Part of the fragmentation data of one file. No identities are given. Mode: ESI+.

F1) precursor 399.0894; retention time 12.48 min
<mz>246.0884 247.1329 250.1400 265.2471 270.0800 279.1568 286.1800 298.0967 308.3712 309.2640 338.1921 339.2164 354.1816 380.2358 381.2124 382.1182 389.0982 389.8749</mz>
<intensity>137 145 581 710 196 143 148 337 223 155 144 161 145 969 980 999 144 152</intensity>

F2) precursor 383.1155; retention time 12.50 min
<mz>233.2177 246.1458 248.2451 250.9856 262.0705 263.0698 265.2457 290.1144 300.1270 320.1561 321.2465 336.1769 344.1733 345.1647 362.2415 363.1464 364.1258 370.8175</mz>
<intensity>277 109 134 146 183 116 105 468 206 138 141 118 208 130 999 675 343 175</intensity>

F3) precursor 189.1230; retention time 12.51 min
<mz>117.1167 129.0586 154.1855 170.1363 171.1585 172.1079</mz>
<intensity>54 940 191 52 503 999</intensity>

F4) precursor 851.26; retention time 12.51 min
<mz>347.2468 365.2021 467.3054 509.2283 510.3513 527.2579 528.3188 629.3397 671.3091 672.4053 689.2511 690.3779 731.2956 791.2748 792.3097 833.3610</mz>
<intensity>184 68 62 521 31 573 55 86 595 61 973 111 94 999 113 102</intensity>

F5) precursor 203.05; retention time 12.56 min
<mz>69.9406 88.0742 113.0800 129.1569 136.1363 143.1151 148.1508 157.0671 158.1676 160.0621 162.1578 180.0411 183.1886 185.1889 186.0745</mz>
<intensity>66 181 139 931 105 218 54 153 291 77 41 49 99 999 62</intensity>

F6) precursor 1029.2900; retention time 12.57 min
<mz>543.2174 687.3177 705.2442 849.2538 867.3093 868.3660 909.3186 969.3032 970.3639 1010.6012 1011.3573</mz>
<intensity>39 45 168 141 452 42 69 999 144 39 93</intensity>

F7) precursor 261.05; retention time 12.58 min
<mz>80.9576 84.1145 129.1395 130.0965 132.1587 140.1658 147.0912 162.1804 172.1820 201.2252 214.2453 215.1254 217.1833 225.1838 242.1530 243.1462 244.2279 251.9995</mz>
<intensity>49 148 810 136 48 43 310 45 133 74 64 60 72 78 502 999 588 108</intensity>

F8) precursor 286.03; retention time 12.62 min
<mz>140.1624 154.0431 166.1485 186.1609 208.1761 212.1846 225.1866 226.2042 227.1021 239.1773 240.1434 242.2103 251.2868 257.2243 267.1455 268.1954 269.1973 276.9232</mz>
<intensity>999 69 54 91 143 95 61 127 180 52 96 59 99 197 489 579 313 80</intensity>

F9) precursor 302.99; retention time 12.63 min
<mz>171.1747 175.1836 182.1467 184.9913 205.1055 213.1504 242.1641 243.2425 245.2170 257.1190 258.1547 260.2935 266.0798 284.2593 285.2006 286.2946 287.3029 294.2086</mz>
<intensity>298 93 72 62 66 180 97 116 72 182 69 67 121 500 999 144 65 67</intensity>

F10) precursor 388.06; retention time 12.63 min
<mz>140.1312 175.1509 208.1498 226.1349 260.2291 270.2404 271.2229 287.1912 288.1458 298.0613 327.1360 328.0649 343.2243 344.1940 369.1811 370.1671 371.1878 379.0038</mz>
<intensity>152 123 127 209 181 386 207 146 216 231 132 278 138 139 634 999 389 190</intensity>

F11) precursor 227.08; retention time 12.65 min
<mz>182.1244 183.1148 209.1025 210.1710</mz>
<intensity>649 68 999 163</intensity>

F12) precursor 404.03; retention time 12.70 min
<mz>175.1607 217.1549 230.1493 242.0732 257.1541 272.2445 286.1343 288.2417 303.1649 304.2198 343.3393 359.1362 360.1392 367.1262 368.2332 385.2309 386.2430 387.2790</mz>
<intensity>117 151 121 239 121 119 137 278 166 115 187 170 181 162 141 999 936 188</intensity>

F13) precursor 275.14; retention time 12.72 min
<mz>118.1614 140.0857 147.1489 156.0777 157.1577 158.1698 166.1966 175.1473 184.0236 215.2409 228.1739 239.1877 240.1617 256.1279 257.1424 258.1668 259.1706 266.3083</mz>
<intensity>516 124 112 370 467 554 130 522 199 319 302 242 117 518 787 428 999 196</intensity>

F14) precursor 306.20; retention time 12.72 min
<mz>174.0309 175.1495 176.1215 188.1820 204.2174 215.2105 234.2871 245.2123 246.1683 247.2504 248.2176 259.1532 260.1463 261.1531 262.2260 287.1737 288.1364 289.1721</mz>
<intensity>344 81 71 999 76 127 184 151 257 72 110 145 76 93 135 596 598 157</intensity>

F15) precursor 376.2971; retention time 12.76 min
<mz>214.2307 228.1528 230.1069 246.2436 258.1343 260.2588 261.1558 262.1436 316.1339 331.1196 332.1592 340.3635 345.2330 357.1735 358.2346 359.2292 360.1937 367.3560</mz>
<intensity>153 159 286 283 171 202 220 211 192 273 168 188 213 737 999 839 190 206</intensity>

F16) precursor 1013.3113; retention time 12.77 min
<mz>347.2049 365.1218 509.2527 527.2582 629.2081 671.3725 672.3642 689.2807 690.2924 791.3362 833.3256 834.4846 851.3156 852.3639 893.3478 953.3676 954.3628 995.3977</mz>
<intensity>57 35 314 228 64 431 54 627 61 88 495 83 835 111 99 999 183 75</intensity>

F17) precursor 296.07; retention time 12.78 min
<mz>164.1951 182.0931 206.0991 235.2344 237.0560 249.1588 250.1786 251.1024 259.1507 277.1859 278.1888 279.2163 286.9261</mz>
<intensity>173 54 40 36 999 40 44 35 57 179 195 37 57</intensity>

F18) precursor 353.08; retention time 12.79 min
<mz>190.1238 254.2495 261.9105 263.1283 272.3140 281.2743 292.1052 293.1472 298.3556 306.3132 308.2521 309.2911 316.2542 317.2954 334.1986 335.1749 336.3224 343.6554</mz>
<intensity>75 91 110 258 370 77 168 143 122 74 76 143 381 88 641 999 197 184</intensity>

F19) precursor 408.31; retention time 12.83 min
<mz>227.1159 245.1498 246.1510 248.2152 249.1712 250.2398 266.2943 278.2336 293.2598 294.3444 347.2106 362.3502 371.2019 372.2360 389.1849 390.2021 391.3296 398.4609</mz>
<intensity>137 212 165 119 308 717 615 378 123 169 231 551 143 198 601 999 234 122</intensity>

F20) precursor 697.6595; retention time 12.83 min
<mz>527.2126 529.0765 551.1144 552.2586 567.3419 571.1812 583.3374 624.2592 625.6163 637.5769 654.2216 655.3411 656.4823 662.3336 680.2975 681.2120 682.2858 689.7601</mz>
<intensity>176 208 197 192 226 192 187 181 206 203 363 425 173 200 999 949 618 190</intensity>

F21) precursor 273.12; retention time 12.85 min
<mz>144.1835 175.1022 191.0927 192.1950 194.2469 201.1691 213.1625 226.1626 228.1846 229.1934 230.1515 238.2275 254.2178 255.2041 256.1397 257.2401 263.0750 264.0161</mz>
<intensity>116 254 150 174 177 348 770 143 373 166 113 133 743 999 240 202 157 182</intensity>

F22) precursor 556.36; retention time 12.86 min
<mz>308.0703 375.1431 393.2927 407.9158 425.3261 427.0991 435.3836 437.1255 454.9540 456.0300 495.1126 496.1098 512.2648 519.3000 520.3088 537.1890 538.2203 539.1895</mz>
<intensity>272 148 128 165 160 137 137 144 255 128 152 159 166 131 155 999 981 430</intensity>

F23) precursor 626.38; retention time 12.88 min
<mz>451.1348 463.2358 478.1732 496.3277 497.3234 510.1279 512.2912 526.9279 551.3190 552.3099 566.3678 581.3462 582.2325 583.2295 590.3653 607.2947 608.2537 609.1635</mz>
<intensity>169 252 157 175 238 324 151 132 164 224 187 262 195 214 143 999 939 702</intensity>

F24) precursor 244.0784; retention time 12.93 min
<mz>111.9955 154.1858 175.1555 184.0957 185.1859 192.1692 197.1271 198.2138 200.1701 209.1873 215.2395 225.0864 226.1570 227.0944 228.0538 234.1886 235.0345 235.8951</mz>
<intensity>473 31 35 100 194 40 43 86 85 134 48 267 999 428 51 52 92 39</intensity>

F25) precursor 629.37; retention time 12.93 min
<mz>467.4018 481.1940 497.3887 499.2665 508.3762 509.3116 510.1773 513.2944 515.3354 528.2651 554.1195 569.2808 584.3010 585.2687 610.2201 611.2838 612.2658 619.9506</mz>
<intensity>163 183 115 191 163 241 112 130 99 240 112 356 184 117 999 510 254 182</intensity>

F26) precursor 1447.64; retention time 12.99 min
<mz>718.3989 957.9371 1143.6172 1144.3401 1147.3204 1176.6554 1177.6798 1268.6211 1344.9342 1386.0505 1392.0596 1393.3252 1401.0842 1408.2487 1417.9620 1420.8358 1427.8812 1429.7867</mz>
<intensity>330 414 441 412 375 622 346 521 427 407 399 326 493 528 999 339 712 546</intensity>

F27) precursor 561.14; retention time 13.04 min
<mz>367.9331 415.2177 432.2070 440.2318 441.2980 442.3371 444.2948 446.4254 470.1828 479.7205 499.8053 514.4763 516.2573 517.0663 518.1752 542.0984 543.1152 544.0223</mz>
<intensity>141 163 200 132 151 167 169 131 137 197 124 150 307 130 130 999 885 553</intensity>

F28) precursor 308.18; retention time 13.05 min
<mz>118.1597 140.1275 156.2016 175.0050 179.1200 190.2199 208.0781 234.2314 235.2249 248.1879 261.0919 264.3032 265.3030 272.2032 289.1232 290.0926 291.1329 299.2332</mz>
<intensity>44 75 44 61 86 67 999 83 57 42 50 41 44 97 154 509 186 46</intensity>

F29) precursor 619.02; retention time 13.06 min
<mz>438.3861 471.3373 503.2980 528.3702 543.0425 556.2715 558.2068 559.1964 560.2477 573.5143 574.2666 575.1586 582.1279 583.1337 600.2290 601.2588 602.3149 609.0728</mz>
<intensity>125 165 160 165 138 148 122 265 237 123 222 136 155 142 999 678 149 258</intensity>

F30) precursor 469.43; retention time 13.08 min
<mz>289.0790 322.2292 337.1926 338.2628 340.1967 341.2268 348.1496 353.2662 354.3029 379.1472 408.3742 409.2226 424.2555 425.2728 426.3730 450.2897 451.2448 452.1918</mz>
<intensity>204 203 134 139 155 123 124 151 175 141 162 150 158 252 111 756 999 438</intensity>

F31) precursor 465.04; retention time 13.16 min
<mz>285.1837 302.1212 303.1628 305.2579 317.1971 334.3063 346.1343 404.1978 405.2357 407.1807 419.2459 420.3330 421.3808 428.2438 446.1568 447.2422 448.1913 454.7573</mz>
<intensity>152 160 193 229 168 127 155 548 145 115 157 159 190 117 999 583 166 114</intensity>

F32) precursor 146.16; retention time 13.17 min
<mz>58.1634 72.0750 75.1239 112.1347 128.3143 129.1755</mz>
<intensity>52 550 254 188 55 999</intensity>

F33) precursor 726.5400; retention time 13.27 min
<mz>384.0931 527.1909 546.0659 559.1602 564.2987 579.2795 597.7115 607.3638 626.1973 664.4399 681.3087 682.4127 683.4001 689.4164 707.2455 708.3094 709.2677 716.2325</mz>
<intensity>438 174 194 155 158 186 168 186 160 153 261 347 160 152 535 999 686 155</intensity>

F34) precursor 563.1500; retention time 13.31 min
<mz>384.0009 401.1954 433.0805 434.2800 447.1831 449.4284 465.2309 501.3419 504.6147 518.1500 519.1699 520.2399 532.1675 533.3038 534.2629 544.1112 545.2245 546.1194</mz>
<intensity>145 243 187 121 140 123 148 185 115 287 135 211 119 152 129 999 790 359</intensity>

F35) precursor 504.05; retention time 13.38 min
<mz>244.2340 323.2034 375.1486 383.1434 384.1076 385.1801 386.2544 388.3270 389.2910 390.2704 443.2583 459.2786 460.1875 467.4194 468.3744 485.2814 486.2689 487.2739</mz>
<intensity>72 97 86 114 75 89 83 76 110 74 73 158 109 96 100 503 999 214</intensity>

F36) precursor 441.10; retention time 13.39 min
<mz>140.1501 156.1123 260.1492 293.2087 294.1954 308.1956 322.2778 323.1701 325.1928 343.2017 380.1156 381.1692 396.1859 397.3298 422.1925 423.2280 424.1879 431.3893</mz>
<intensity>171 169 163 168 184 309 152 217 150 153 171 163 180 193 761 999 306 175</intensity>

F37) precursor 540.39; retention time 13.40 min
<mz>292.1239 368.1794 377.2501 408.2179 409.3330 411.1898 421.1014 425.3053 439.0241 439.9776 479.1817 495.2441 496.1761 503.2353 521.2617 522.1996 523.1876 530.4182</mz>
<intensity>189 165 155 149 147 200 163 155 286 211 178 311 232 177 991 999 388 224</intensity>

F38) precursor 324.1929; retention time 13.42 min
<mz>143.1060 156.1064 195.0649 206.1873 208.0805 224.1110 230.9592 233.2441 235.2144 251.2391 262.9731 265.1685 277.1179 279.1808 305.1645 306.1097 307.1664 314.0960</mz>
<intensity>144 57 87 72 62 999 59 61 75 60 189 135 70 116 500 727 120 55</intensity>

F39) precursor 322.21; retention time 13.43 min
<mz>156.1898 175.0977 190.1725 192.1161 201.1982 231.0274 234.2068 250.1524 261.0321 262.1295 263.2478 264.2740 277.2319 278.1754 292.9364 303.1140 304.2029 305.2286</mz>
<intensity>46 47 153 73 140 71 94 55 999 125 102 66 60 102 48 355 489 224</intensity>

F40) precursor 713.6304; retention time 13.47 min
<mz>527.2833 543.3141 550.1470 565.0989 583.2424 592.0195 597.5079 612.2343 638.1523 641.1716 653.0107 668.2557 669.6223 676.3555 694.2269 695.0807 696.1285 697.1478</mz>
<intensity>407 202 222 231 202 373 167 197 195 163 259 212 269 236 999 939 550 341</intensity>

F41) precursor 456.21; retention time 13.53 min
<mz>258.2320 275.0786 276.1516 294.2171 307.9903 309.1579 324.1611 325.2086 365.0889 402.2541 411.2976 412.3572 420.2289 437.2085 438.1979 439.2109 446.1239 447.0316</mz>
<intensity>47 128 101 50 267 72 53 48 46 41 65 43 82 247 999 97 42 46</intensity>

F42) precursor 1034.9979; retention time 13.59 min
<mz>779.3549 800.0858 808.6056 827.3893 857.2784 913.8767 941.9746 942.8586 952.9552 958.5104 959.9032 973.5692 975.4030 987.8513 991.0265 1015.5804 1016.5741 1017.2831</mz>
<intensity>658 439 470 612 785 438 437 600 492 638 746 747 999 430 477 781 589 484</intensity>

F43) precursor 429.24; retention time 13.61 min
<mz>203.2088 248.0931 249.1943 267.1385 296.2530 301.1802 330.1074 338.1884 339.1779 368.1190 369.2037 385.2141 393.2608 410.2026 411.2140 412.1660 419.1925 420.0569</mz>
<intensity>147 313 225 160 138 212 128 132 143 183 124 116 124 855 999 351 156 157</intensity>

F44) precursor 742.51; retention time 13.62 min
<mz>400.1939 460.3244 527.2991 556.2280 595.0537 615.3132 652.0780 667.7589 681.2355 682.2015 697.4979 698.4084 699.1993 705.2191 706.1725 723.2419 724.3036 725.2761</mz>
<intensity>281 192 300 176 241 250 217 204 177 226 207 278 231 209 190 826 999 416</intensity>

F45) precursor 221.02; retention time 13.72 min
<mz>104.1401 174.0720 175.1777 176.1301 177.2147 178.1490 200.0370 202.0921 203.2058 204.2293 211.7690</mz>
<intensity>999 32 297 38 54 31 78 145 277 37 35</intensity>

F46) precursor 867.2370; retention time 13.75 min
<mz>526.2101 527.1542 544.1853 688.2860 705.3316 706.3726 707.3664 708.3931 779.4629 792.2272 807.2433 808.2928 809.2953 810.1814 832.1708 850.4340 851.5153 852.3514</mz>
<intensity>114 71 68 118 171 370 79 73 59 55 133 999 345 92 83 279 63 134</intensity>

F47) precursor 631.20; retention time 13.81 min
<mz>384.0166 450.2369 468.2770 469.1829 483.2596 501.2264 510.3367 515.1955 556.1793 567.9605 570.2587 571.2239 586.1650 595.4180 600.2302 612.2354 613.2721 614.1957</mz>
<intensity>335 149 218 140 163 147 230 206 158 140 232 162 337 139 171 999 922 325</intensity>

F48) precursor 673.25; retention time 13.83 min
<mz>330.1177 347.0704 440.3789 509.2985 510.1960 511.2089 543.2457 584.3972 600.0944 613.1412 614.2012 628.2564 629.1962 630.2758 642.3117 654.2013 655.2399 656.2578</mz>
<intensity>221 309 175 437 999 323 192 168 244 170 228 362 264 236 195 973 859 280</intensity>

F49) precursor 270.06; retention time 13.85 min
<mz>136.1119 137.1771 141.0977 152.0221 156.1942 170.1296 182.1698 211.2086 223.2686 225.1783 227.1291 228.1062 233.1205 237.2445 251.2254 252.1413 253.2321 254.2521</mz>
<intensity>356 435 87 639 109 574 82 926 63 63 111 103 55 54 429 491 999 135</intensity>

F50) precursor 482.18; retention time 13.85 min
<mz>301.1363 319.1235 320.2883 353.2383 354.2661 364.2317 366.3543 383.3473 384.2255 421.1627 422.1416 437.2740 438.2111 463.2516 464.2502 465.2930 472.2354 473.0874</mz>
<intensity>312 438 189 146 126 137 183 174 144 265 204 270 211 999 968 345 265 205</intensity>

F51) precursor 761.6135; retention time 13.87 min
<mz>515.2612 607.1553 616.3238 643.0983 645.9574 672.5293 689.2098 690.2755 703.1298 705.1810 718.2343 719.2935 727.2162 733.2394 744.4934 745.3793 746.2971 747.3718</mz>
<intensity>71 177 70 165 78 69 999 149 101 449 103 113 134 81 368 413 315 106</intensity>

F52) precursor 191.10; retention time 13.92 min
<mz>112.0788 113.0847 123.0209 129.0691 130.1331 147.1540 155.1646 172.0627 173.1492 174.1361</mz>
<intensity>309 510 67 262 585 45 195 171 999 153</intensity>

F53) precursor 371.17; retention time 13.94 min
<mz>147.1705 158.1660 190.1188 208.1767 209.0355 235.1455 250.0596 254.2915 270.0481 272.1504 280.0786 281.1891 310.0762 311.2213 327.1240 352.1472 353.1810 354.1632</mz>
<intensity>168 207 257 424 168 201 202 752 325 166 169 271 317 209 244 808 999 306</intensity>

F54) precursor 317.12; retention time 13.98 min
<mz>145.1567 196.1689 203.2361 272.1490 274.1768 280.2386 298.1666 299.1429 300.1539</mz>
<intensity>45 85 34 50 92 43 159 999 160</intensity>

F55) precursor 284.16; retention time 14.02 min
<mz>151.1563 152.1328 154.1362 156.1757 166.1956 170.1813 184.2329 193.1705 223.0278 238.1684 239.2022 248.1581 257.3108 265.2091 266.1586 267.1300 268.2059 274.2176</mz>
<intensity>59 167 68 59 73 96 70 999 58 98 87 69 105 525 431 158 115 381</intensity>

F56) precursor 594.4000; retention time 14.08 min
<mz>346.0213 431.3011 437.2583 446.3394 464.2457 465.4587 473.2589 475.2639 478.2679 519.3083 533.1847 549.4640 550.2717 558.0436 559.1409 575.2180 576.2541 577.2948</mz>
<intensity>289 196 96 86 99 192 103 97 153 98 155 206 140 99 89 999 515 211</intensity>

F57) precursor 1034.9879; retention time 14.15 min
<mz>769.1440 792.2546 833.4449 853.6669 873.8529 879.2314 903.0284 916.3857 946.2893 962.1158 963.0027 991.8909 992.6663 993.6016 1006.1455 1018.1479 1019.1262 1026.9866</mz>
<intensity>420 316 378 243 276 301 239 316 238 370 374 509 498 370 266 809 999 258</intensity>

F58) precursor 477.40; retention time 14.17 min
<mz>305.2689 329.1442 330.1806 347.1758 348.2012 359.2402 361.2419 362.1530 416.2481 417.1630 418.2000 433.2192 441.3207 458.2776 459.2603 460.2667 467.5708 468.5269</mz>
<intensity>189 205 731 121 173 161 153 127 128 125 202 135 125 743 999 415 132 202</intensity>

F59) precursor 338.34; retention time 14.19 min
<mz>175.1852 205.1403 206.0260 217.1678 248.0829 276.2249 277.0523 278.1430 279.1639 292.2271 293.2251 294.2270 301.1462 303.3461 319.2552 320.2288 321.3401 329.3671</mz>
<intensity>96 69 106 74 75 93 114 99 79 71 77 75 69 599 391 362 999 97</intensity>

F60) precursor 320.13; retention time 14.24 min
<mz>188.1635 204.1761 226.2646 230.1804 234.1238 246.1554 259.1742 260.2092 261.2046 262.1983 274.1617 275.1343 276.1390 283.2564 301.2019 302.2228 303.1987 311.0107</mz>
<intensity>190 723 109 108 113 127 162 172 439 239 113 111 207 103 999 856 680 159</intensity>

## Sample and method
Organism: Bacillus
Mass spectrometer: LTQ FT
Preparation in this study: Bacterial colonies on agar sampled directly by nanospray desorption electrospray ionisation (nanoDESI) MS/MS on an LTQ FT instrument.
Material: bacterial colony
Method: nanoDESI LTQ FT
Data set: MS/MS networking guided analysis of molecule and gene cluster families - Figure 1
